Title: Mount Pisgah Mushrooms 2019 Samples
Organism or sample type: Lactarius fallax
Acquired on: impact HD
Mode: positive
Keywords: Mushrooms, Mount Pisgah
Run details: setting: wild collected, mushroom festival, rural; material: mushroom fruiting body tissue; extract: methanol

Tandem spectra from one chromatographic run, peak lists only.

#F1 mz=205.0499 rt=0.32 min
#M/Z	Abundance
70.0331	162
71.0291	58
84.0504	89
84.9983	999
100.0475	154
112.0501	53
116.0452	103
126.0639	51
138.0302	115
140.0467	74
144.0787	210
158.1061	160
203.1290	69
205.0479	131

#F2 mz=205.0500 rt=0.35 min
#M/Z	Abundance
70.0323	78
71.0247	76
72.0491	78
84.0134	54
84.9983	994
88.0574	54
96.0153	43
100.0480	113
116.0438	58
129.0528	45
138.0300	52
144.0769	109
158.1066	999
159.1113	53

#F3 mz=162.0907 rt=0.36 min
#M/Z	Abundance
60.0491	58
74.0285	63
84.0181	95
84.9984	578
86.0293	59
94.9855	42
98.0296	56
102.0291	61
102.0631	999
103.0110	872
103.0730	68
105.0148	45
118.0361	43
162.0905	842

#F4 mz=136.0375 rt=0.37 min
#M/Z	Abundance
91.0253	25
91.9951	172
94.0111	95
109.0240	58
110.0071	38
119.0092	999
120.0112	74
136.0373	564

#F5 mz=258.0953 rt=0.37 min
#M/Z	Abundance
84.0141	290
84.0506	362
86.0667	755
98.9557	133
104.0795	678
112.0235	58
124.9741	999
130.0248	842
132.0770	171
147.0532	207
166.0420	103
184.0537	568
201.0735	55
258.0950	68

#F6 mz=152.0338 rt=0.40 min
#M/Z	Abundance
79.9936	40
107.0079	47
110.0080	285
128.0211	41
134.0229	26
135.0056	999
136.0087	66
152.0338	265

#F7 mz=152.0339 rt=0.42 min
#M/Z	Abundance
79.9934	40
92.9785	30
107.0080	91
110.0078	336
111.0088	37
128.0206	43
134.0232	27
135.0056	999
136.0067	50
152.0338	240

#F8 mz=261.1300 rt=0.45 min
#M/Z	Abundance
84.0141	140
84.0505	93
84.9986	718
86.0010	49
86.0668	999
87.0706	62
102.0266	64
127.0252	117
130.0255	290
132.0775	353
144.0785	141
145.0270	63
148.0368	140
243.0624	49

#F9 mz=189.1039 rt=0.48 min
#M/Z	Abundance
69.0386	53
72.0485	58
80.0190	72
82.0376	72
84.0512	97
86.0317	198
86.0672	999
110.9469	61
120.0547	108
122.0712	73
132.0786	53
142.0592	47
142.0983	727
143.1037	78

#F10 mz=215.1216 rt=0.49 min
#M/Z	Abundance
70.0331	369
72.0491	611
84.0115	21
86.0634	25
116.0440	999
117.0466	67
121.0498	22
154.0644	38
196.0912	48

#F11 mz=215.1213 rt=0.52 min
#M/Z	Abundance
70.0332	405
72.0489	560
84.9310	37
86.0672	28
95.0421	22
98.0326	23
102.9435	25
108.0500	24
110.0416	24
116.0440	999
118.0606	26
132.0800	20
154.0645	51
156.0565	22

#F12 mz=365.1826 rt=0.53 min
#M/Z	Abundance
86.0657	145
120.0543	862
152.0347	307
164.0853	624
166.0645	351
168.0442	224
194.0965	132
196.1147	215
203.1230	120
212.1091	456
230.1222	624
281.1367	999
311.1457	174
329.1619	187

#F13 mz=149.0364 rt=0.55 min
#M/Z	Abundance
77.0078	348
79.0236	257
91.0249	216
93.0422	38
95.0205	288
102.0174	44
103.0265	999
104.0306	121
105.0178	307
105.0403	24
107.0251	37
120.0569	25
121.0383	48
123.9899	21

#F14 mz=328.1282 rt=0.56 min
#M/Z	Abundance
103.0265	64
120.0548	999
121.0579	54
131.0243	41
132.0563	114
149.0376	26
161.0460	29
162.0689	27
166.0650	307
178.0648	27
246.0965	43
264.1086	152
292.1048	99
310.1165	50

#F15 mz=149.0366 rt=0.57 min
#M/Z	Abundance
77.0070	259
78.0109	62
79.0237	203
84.0151	76
91.0249	281
93.0417	75
95.0202	169
96.0259	31
102.0206	50
103.0265	999
104.0295	51
105.0163	203
107.0226	36

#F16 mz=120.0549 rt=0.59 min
#M/Z	Abundance
65.0079	24
77.0077	466
78.0106	36
91.0247	434
92.0278	66
93.0407	42
95.0206	216
102.0180	77
103.0259	999
104.0294	104
105.0167	417
106.0184	41
118.0402	95
120.0552	171

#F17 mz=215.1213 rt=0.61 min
#M/Z	Abundance
60.0096	44
70.0324	270
72.0485	436
84.9296	126
86.0668	70
103.0272	34
112.9651	37
116.0444	999
182.0722	42

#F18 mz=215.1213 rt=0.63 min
#M/Z	Abundance
70.0324	309
72.0493	219
84.9311	84
86.0661	182
116.0449	999
132.0805	39
136.9073	71
176.9629	42

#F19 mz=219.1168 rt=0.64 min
#M/Z	Abundance
60.0112	121
86.0665	999
87.0670	54
90.0255	39
91.0252	39
95.0299	47
124.0486	100
126.0664	44
128.0826	108
130.0391	39
132.0205	52
132.0771	390
173.1077	192
202.0931	41

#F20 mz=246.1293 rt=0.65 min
#M/Z	Abundance
69.0373	48
85.0094	52
86.0666	109
87.0244	121
97.9950	136
109.9962	576
113.0801	565
124.0136	152
141.0782	999
142.0813	104
155.0940	109
166.0645	575
187.0870	140
212.0723	127

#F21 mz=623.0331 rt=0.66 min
#M/Z	Abundance
289.9309	48
331.9438	70
351.9492	61
393.9629	169
395.9597	46
413.9703	91
415.9657	89
455.9809	156
475.9889	182
477.9848	309
540.0035	800
541.0046	88
558.0141	250
623.0316	999

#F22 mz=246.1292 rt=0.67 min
#M/Z	Abundance
86.0662	165
87.0241	78
97.9949	93
109.9964	518
111.0014	52
113.0810	561
124.0152	179
141.0231	43
141.0782	999
142.0804	49
155.0946	58
166.0643	383
187.0877	79
212.0736	50

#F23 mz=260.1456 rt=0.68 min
#M/Z	Abundance
83.0305	384
84.0146	999
86.0667	601
114.0272	90
128.0450	92
130.0252	277
132.0769	353
168.0788	138
184.0520	80
196.1246	270
197.1103	278
214.0900	229
242.1337	329
243.1351	88

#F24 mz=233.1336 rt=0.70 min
#M/Z	Abundance
74.0286	999
84.0533	81
84.9284	66
84.9979	236
86.0662	739
91.0262	62
103.0259	84
120.0545	341
132.0779	268
138.9823	66
143.0934	75
169.1119	83
187.1228	205
195.0930	56

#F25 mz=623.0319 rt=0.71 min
#M/Z	Abundance
331.9435	83
351.9510	55
393.9634	144
413.9689	97
415.9645	90
455.9827	154
457.9833	38
475.9889	162
477.9844	332
540.0035	801
541.0069	73
558.0131	272
623.0310	999

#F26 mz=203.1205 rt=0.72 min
#M/Z	Abundance
66.9525	32
80.0191	34
84.0512	44
86.0664	999
87.0736	31
91.0247	28
98.9546	28
130.9791	35
132.0772	199
133.0808	42
156.1497	30
158.0946	102

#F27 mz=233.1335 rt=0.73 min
#M/Z	Abundance
74.0289	542
84.0161	45
84.0523	85
84.9982	999
86.0290	47
86.0656	432
120.0549	82
132.0774	333
141.1135	32
142.0995	113
144.0773	41
173.0603	83
187.1215	76
188.1306	31

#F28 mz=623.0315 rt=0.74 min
#M/Z	Abundance
289.9307	52
331.9428	85
351.9492	60
393.9616	188
413.9694	120
415.9653	110
455.9812	157
457.9776	57
475.9902	167
477.9839	336
540.0037	888
541.0047	92
558.0150	298
623.0316	999

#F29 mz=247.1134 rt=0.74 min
#M/Z	Abundance
86.0667	826
88.0096	393
100.0115	93
109.9974	450
113.0051	76
113.0807	487
124.0140	127
132.0778	302
141.0781	999
142.0823	80
155.0958	92
156.0783	217
166.0652	373
201.1050	213

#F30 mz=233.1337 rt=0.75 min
#M/Z	Abundance
74.0285	287
84.0138	40
84.9294	37
84.9985	999
86.0022	44
86.0675	225
94.0150	31
120.0566	65
132.0760	141
134.0374	33
142.1002	31
144.0792	63
173.0580	75
187.1255	54

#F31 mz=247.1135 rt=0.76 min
#M/Z	Abundance
69.0371	78
86.0664	546
88.0084	345
97.9949	157
109.9962	568
113.0801	435
120.0537	125
132.0772	171
141.0779	999
154.9796	80
156.0791	142
166.0620	149
187.0880	97
201.1032	85

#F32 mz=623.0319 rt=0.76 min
#M/Z	Abundance
289.9311	49
331.9445	92
351.9505	51
393.9644	179
413.9684	91
415.9675	100
455.9829	122
457.9782	46
475.9900	188
477.9846	292
540.0034	795
541.0065	101
558.0137	259
623.0313	999

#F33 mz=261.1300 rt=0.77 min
#M/Z	Abundance
70.0328	30
84.0143	999
85.0172	49
86.0667	664
87.0683	59
102.0267	230
129.0390	53
129.0787	33
132.0775	528
141.0409	41
152.0858	32
197.1102	354
198.1142	35
243.1166	85

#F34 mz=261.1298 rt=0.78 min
#M/Z	Abundance
84.0139	999
84.9995	40
85.0177	63
86.0671	804
87.0710	65
102.0264	313
129.0386	44
132.0775	597
141.0448	47
152.0869	37
154.0653	42
197.1097	291
198.1124	42
243.1189	59

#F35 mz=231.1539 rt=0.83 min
#M/Z	Abundance
69.0376	94
70.0331	133
72.0476	36
84.9986	402
86.0663	999
87.0697	33
116.0445	231
117.0448	26
138.9838	23
144.0772	32

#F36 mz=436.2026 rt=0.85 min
#M/Z	Abundance
86.0661	80
95.0311	184
110.0450	111
120.0543	82
151.0171	181
169.0269	209
179.0117	124
187.0887	142
333.1350	999
334.1355	178
335.1530	177
392.2113	277
393.2156	103
394.2175	174

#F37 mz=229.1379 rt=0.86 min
#M/Z	Abundance
69.0379	111
70.0332	912
71.0362	59
72.0492	21
84.9990	43
86.0665	723
87.0697	36
116.0440	999
117.0488	49
167.0406	24
229.1370	48

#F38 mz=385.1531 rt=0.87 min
#M/Z	Abundance
82.0345	36
84.0141	160
110.0330	66
127.0614	66
128.0455	168
130.0247	159
156.0430	999
157.0451	52
173.0710	389
174.0715	23

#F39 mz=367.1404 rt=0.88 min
#M/Z	Abundance
130.0402	259
132.0557	117
144.0571	399
146.0367	612
156.0574	303
168.0596	109
170.0391	124
183.0724	111
188.0504	999
218.0496	129
229.0802	320
258.0968	127
303.1178	126
332.1011	249

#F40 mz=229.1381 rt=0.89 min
#M/Z	Abundance
69.0381	108
70.0331	657
71.0375	20
86.0666	835
87.0681	25
116.0443	999
117.0466	28
229.1379	37

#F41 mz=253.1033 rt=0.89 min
#M/Z	Abundance
70.0333	80
103.0263	118
105.0431	34
110.0438	36
120.0548	999
121.0558	80
130.0617	25
131.0237	37
144.0544	25
149.0348	31
166.0645	173
195.0936	24
206.1366	56
207.0958	23

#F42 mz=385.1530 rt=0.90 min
#M/Z	Abundance
82.0346	58
84.0141	153
95.0318	25
110.0335	174
127.0615	68
128.0453	172
130.0253	164
156.0431	999
157.0454	82
173.0710	368
174.0556	74
188.0523	27
281.1697	20
340.2507	22

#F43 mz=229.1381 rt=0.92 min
#M/Z	Abundance
69.0384	53
70.0335	337
72.0493	197
84.0138	30
86.0667	849
87.0706	28
116.0443	999
130.0414	22
158.0763	23

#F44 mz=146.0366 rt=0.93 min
#M/Z	Abundance
89.0085	68
90.0167	52
91.0250	999
92.0284	142
115.0281	255
116.0310	129
117.0309	843
118.0386	665
119.0427	51
127.0284	77
128.0273	34
142.0415	45
143.0492	336
144.0565	398

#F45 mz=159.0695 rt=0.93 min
#M/Z	Abundance
91.0245	45
105.0413	81
115.0281	651
116.0275	151
117.0313	999
118.0370	137
130.0402	821
131.0455	128
132.0562	663
133.0594	65
140.0252	87
142.0411	290
143.0482	85
159.0696	145

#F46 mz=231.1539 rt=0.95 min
#M/Z	Abundance
69.0388	30
70.0329	371
71.0380	21
72.0486	208
84.0147	114
84.9993	22
86.0667	999
116.0441	961
117.0478	54
118.0602	31
132.0797	23
170.0398	20

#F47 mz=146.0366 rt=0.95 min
#M/Z	Abundance
65.0075	29
89.0083	56
90.0161	63
91.0252	999
92.0276	50
115.0276	240
116.0315	62
117.0312	718
118.0384	670
119.0422	92
127.0295	53
128.0241	57
143.0482	302
144.0557	470

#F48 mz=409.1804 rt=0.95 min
#M/Z	Abundance
118.0398	25
132.0555	27
144.0580	49
146.0371	298
147.0404	51
159.0695	70
188.0508	999
189.0539	150
205.0784	158

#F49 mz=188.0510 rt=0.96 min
#M/Z	Abundance
91.0252	246
115.0278	410
116.0333	89
117.0322	185
118.0389	999
119.0422	76
142.0414	256
143.0491	772
144.0562	260
145.0616	26
146.0369	284
147.0404	32
155.0380	49
170.0389	107

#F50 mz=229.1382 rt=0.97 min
#M/Z	Abundance
69.0377	30
70.0334	220
71.0360	23
86.0663	557
87.0701	25
98.0329	20
116.0444	999
117.0472	35

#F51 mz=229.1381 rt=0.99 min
#M/Z	Abundance
70.0328	301
86.0667	532
116.0441	999
117.0469	25
196.0882	100
229.1366	24

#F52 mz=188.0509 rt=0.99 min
#M/Z	Abundance
91.0256	209
103.0261	39
115.0273	337
116.0350	76
117.0317	207
118.0383	999
119.0419	62
141.0336	32
142.0413	279
143.0491	792
144.0560	179
146.0364	294
155.0371	53
170.0383	111

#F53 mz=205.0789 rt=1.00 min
#M/Z	Abundance
91.0254	95
115.0275	158
117.0317	90
117.0402	88
118.0387	999
130.0409	154
132.0553	227
142.0414	196
143.0490	396
144.0561	326
146.0367	899
159.0697	125
170.0392	196
188.0518	92

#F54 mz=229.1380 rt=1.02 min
#M/Z	Abundance
70.0329	439
71.0371	35
84.9284	21
86.0662	406
116.0446	999
117.0467	68
136.0509	39
154.0666	22
196.0885	303
197.0907	32

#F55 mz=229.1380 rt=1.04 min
#M/Z	Abundance
69.0380	29
70.0330	347
71.0364	32
86.0671	458
116.0441	999
117.0469	35
151.0525	21
154.9785	32
160.9937	22
196.0891	132

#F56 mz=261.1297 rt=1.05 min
#M/Z	Abundance
84.0147	999
86.0665	664
87.0694	112
102.0270	99
130.0255	82
132.0779	173
142.0272	318
148.9890	101
152.0851	154
159.0762	70
169.0620	153
170.0689	79
170.0991	78
198.0943	367

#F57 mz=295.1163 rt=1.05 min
#M/Z	Abundance
84.0134	243
102.0261	100
103.0257	47
110.0450	32
119.0087	45
120.0549	999
121.0607	67
131.0252	42
136.0374	371
164.0732	43
166.0637	359
167.0676	37
186.0704	31
231.0968	91

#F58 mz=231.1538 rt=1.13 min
#M/Z	Abundance
70.0323	225
72.0488	999
84.9300	91
86.0661	535
87.0721	32
116.0450	611
117.0470	40
132.0761	95
158.0735	47
160.9989	36
172.9901	34
182.9760	47

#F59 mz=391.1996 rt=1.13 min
#M/Z	Abundance
86.0662	96
102.0302	123
116.0443	168
164.0845	220
168.0419	78
170.0604	91
170.0963	90
212.1064	132
229.1334	131
230.1212	999
231.1224	120
307.1555	236
309.1687	138
355.1734	253

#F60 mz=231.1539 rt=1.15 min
#M/Z	Abundance
70.0324	74
72.0490	999
86.0667	347
116.0439	175
132.0762	58

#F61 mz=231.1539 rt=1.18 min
#M/Z	Abundance
70.0328	46
72.0490	999
73.0525	60
86.0664	230
113.0814	26
116.0435	141
132.0760	71

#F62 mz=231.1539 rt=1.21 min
#M/Z	Abundance
70.0332	64
72.0492	999
73.0538	29
86.0658	132
98.0670	21
116.0446	141
117.0472	32
132.0582	20
132.0774	54
160.9992	25
191.0067	21

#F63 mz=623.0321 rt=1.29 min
#M/Z	Abundance
289.9301	56
331.9434	109
351.9509	93
393.9634	214
413.9689	107
415.9671	118
455.9836	171
457.9778	59
475.9900	236
477.9854	340
540.0032	861
541.0052	112
558.0154	287
623.0308	999

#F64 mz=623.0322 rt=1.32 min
#M/Z	Abundance
331.9438	113
351.9487	72
353.9460	55
373.9563	51
393.9636	190
413.9703	122
415.9660	122
455.9807	147
475.9904	192
477.9847	338
540.0042	844
541.0081	85
558.0140	322
623.0302	999

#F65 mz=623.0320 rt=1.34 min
#M/Z	Abundance
289.9281	66
331.9420	101
351.9509	73
353.9470	61
393.9627	204
413.9715	119
415.9653	127
455.9822	166
475.9897	203
477.9845	354
540.0037	830
541.0061	96
558.0157	284
623.0314	999

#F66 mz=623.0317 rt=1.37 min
#M/Z	Abundance
269.9243	55
289.9294	66
331.9434	105
351.9503	77
393.9633	214
413.9705	120
415.9647	147
455.9815	178
475.9890	209
477.9846	361
540.0032	999
541.0077	98
558.0151	327
623.0316	980

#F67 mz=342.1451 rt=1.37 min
#M/Z	Abundance
84.0499	84
87.0149	146
88.0179	92
112.0483	999
113.0531	73
130.0614	859
131.0634	50
140.0434	35

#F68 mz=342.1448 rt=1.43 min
#M/Z	Abundance
84.0505	65
87.0148	157
102.0642	29
112.0486	774
113.0491	28
128.0455	77
130.0612	999
131.0647	59
237.0713	21

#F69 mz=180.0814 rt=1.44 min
#M/Z	Abundance
88.0109	23
91.0266	45
93.0400	49
103.0266	398
104.0297	39
112.0486	29
119.0478	34
120.0545	999
121.0401	131
131.0265	25
132.0196	25

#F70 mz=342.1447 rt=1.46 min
#M/Z	Abundance
82.0340	110
84.0513	102
87.0147	194
112.0489	715
113.0518	90
128.0448	631
129.0486	57
130.0611	999
131.0652	38
137.0690	28
184.0117	36

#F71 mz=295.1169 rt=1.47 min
#M/Z	Abundance
84.0138	165
91.0254	129
95.0559	60
103.0261	84
107.0225	103
119.0231	88
120.0548	999
121.0590	87
131.0234	72
136.0515	603
137.0549	96
166.0640	152
186.0718	180
232.0780	89

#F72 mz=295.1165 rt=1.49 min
#M/Z	Abundance
84.0134	144
91.0242	85
103.0270	100
104.0285	48
119.0246	55
120.0545	999
121.0562	57
131.0226	72
136.0506	691
166.0659	98
186.0726	167
189.0554	104
232.0817	55
278.0916	57

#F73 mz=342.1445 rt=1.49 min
#M/Z	Abundance
82.0348	208
83.0370	29
84.0506	23
87.0129	25
100.0484	42
112.0486	210
113.0509	21
128.0455	999
129.0495	59
130.0611	206
131.0619	22

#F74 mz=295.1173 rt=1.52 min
#M/Z	Abundance
84.0130	93
91.0250	237
103.0261	75
119.0230	85
120.0551	999
121.0584	85
136.0510	876
146.0365	75
147.0408	68
166.0640	88
186.0726	116
188.0494	78
189.0532	209
232.0806	96

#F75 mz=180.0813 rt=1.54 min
#M/Z	Abundance
77.0080	41
84.9296	78
91.0244	122
93.0400	72
103.0263	727
120.0551	999
121.0392	136
121.0586	163

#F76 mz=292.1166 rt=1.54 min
#M/Z	Abundance
84.0149	71
118.0375	133
120.0564	141
130.0386	79
132.0566	64
136.0503	150
144.0562	98
146.0368	332
159.0700	147
160.0735	54
188.0509	999
189.0547	85
205.0795	89
230.1028	58

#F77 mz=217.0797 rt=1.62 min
#M/Z	Abundance
115.0291	22
130.0411	51
143.0489	102
144.0568	999
145.0602	100
154.0428	23
155.0352	23
156.0432	27

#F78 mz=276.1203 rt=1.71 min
#M/Z	Abundance
84.9302	45
105.0432	30
117.0442	31
118.0367	90
132.0555	65
144.0568	182
146.0362	429
158.0616	37
159.0709	109
170.0365	65
188.0511	999
189.0541	110
205.0773	46
233.1151	31

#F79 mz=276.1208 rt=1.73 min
#M/Z	Abundance
84.9292	32
91.0245	44
99.0282	39
118.0389	58
132.0553	107
144.0576	166
146.0368	492
147.0394	59
158.9042	37
159.0707	169
170.0372	69
188.0508	999
189.0540	140
205.0807	51

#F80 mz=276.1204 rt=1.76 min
#M/Z	Abundance
115.0279	39
130.0409	51
132.0558	103
136.9678	40
142.0415	46
144.0567	94
146.0365	578
147.0386	84
159.0697	131
185.0905	41
188.0503	999
189.0539	69
205.0785	61
206.0842	40

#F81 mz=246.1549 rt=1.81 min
#M/Z	Abundance
69.0379	29
84.0494	39
84.9983	999
86.0013	34
86.0674	249
144.0786	122
182.8949	33
187.0769	72
246.1512	93

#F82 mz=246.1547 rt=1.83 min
#M/Z	Abundance
69.0376	35
84.0505	21
84.9984	999
86.0036	32
86.0667	264
87.0705	34
144.0780	110
187.0790	88
246.1546	89

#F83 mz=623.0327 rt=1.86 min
#M/Z	Abundance
289.9323	56
331.9428	103
351.9504	87
393.9636	179
413.9698	116
415.9671	134
455.9836	146
457.9789	54
475.9885	199
477.9831	328
540.0042	938
541.0039	98
558.0166	264
623.0319	999

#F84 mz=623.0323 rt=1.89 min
#M/Z	Abundance
289.9290	54
331.9420	79
351.9505	52
393.9641	151
413.9698	102
415.9664	87
455.9819	117
457.9803	51
475.9891	136
477.9855	259
540.0035	803
541.0086	80
558.0140	256
623.0310	999

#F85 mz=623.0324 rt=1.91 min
#M/Z	Abundance
289.9312	56
331.9427	92
351.9497	69
393.9633	172
413.9706	117
415.9678	122
455.9814	150
457.9754	68
475.9906	176
477.9848	323
540.0038	843
541.0077	122
558.0161	305
623.0329	999

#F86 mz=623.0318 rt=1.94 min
#M/Z	Abundance
289.9296	47
331.9433	102
351.9504	76
353.9467	49
393.9623	190
413.9684	128
415.9655	120
455.9830	167
475.9898	215
477.9852	329
540.0031	908
541.0073	118
558.0156	323
623.0317	999

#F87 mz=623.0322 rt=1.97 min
#M/Z	Abundance
289.9329	55
331.9428	109
351.9505	68
393.9636	203
413.9702	114
415.9661	113
455.9826	145
457.9785	61
475.9886	202
477.9840	336
540.0032	832
541.0068	98
558.0137	262
623.0317	999

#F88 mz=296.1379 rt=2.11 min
#M/Z	Abundance
84.0505	394
85.0536	43
91.0253	130
107.0223	42
109.0374	29
119.0224	155
136.0516	999
137.0541	53
220.0825	29

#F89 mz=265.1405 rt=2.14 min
#M/Z	Abundance
72.0491	536
116.0424	54
120.0552	999
121.0591	73
123.0542	53
131.0244	74
146.0378	51
147.0202	84
149.0344	66
161.0429	89
166.0644	302

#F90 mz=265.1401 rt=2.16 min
#M/Z	Abundance
72.0491	434
73.0528	25
103.0237	43
105.0466	25
116.0448	37
119.0458	22
120.0549	999
121.0589	49
131.0255	56
143.0626	24
146.0401	24
149.0364	29
164.0526	23
166.0631	117

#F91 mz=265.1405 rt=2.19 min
#M/Z	Abundance
72.0484	367
103.0252	85
116.0442	112
120.0549	999
121.0599	78
131.0254	41
136.0354	80
145.0231	34
153.0811	69
162.9804	33
164.0476	39
165.1200	39
166.0652	137
167.0689	42
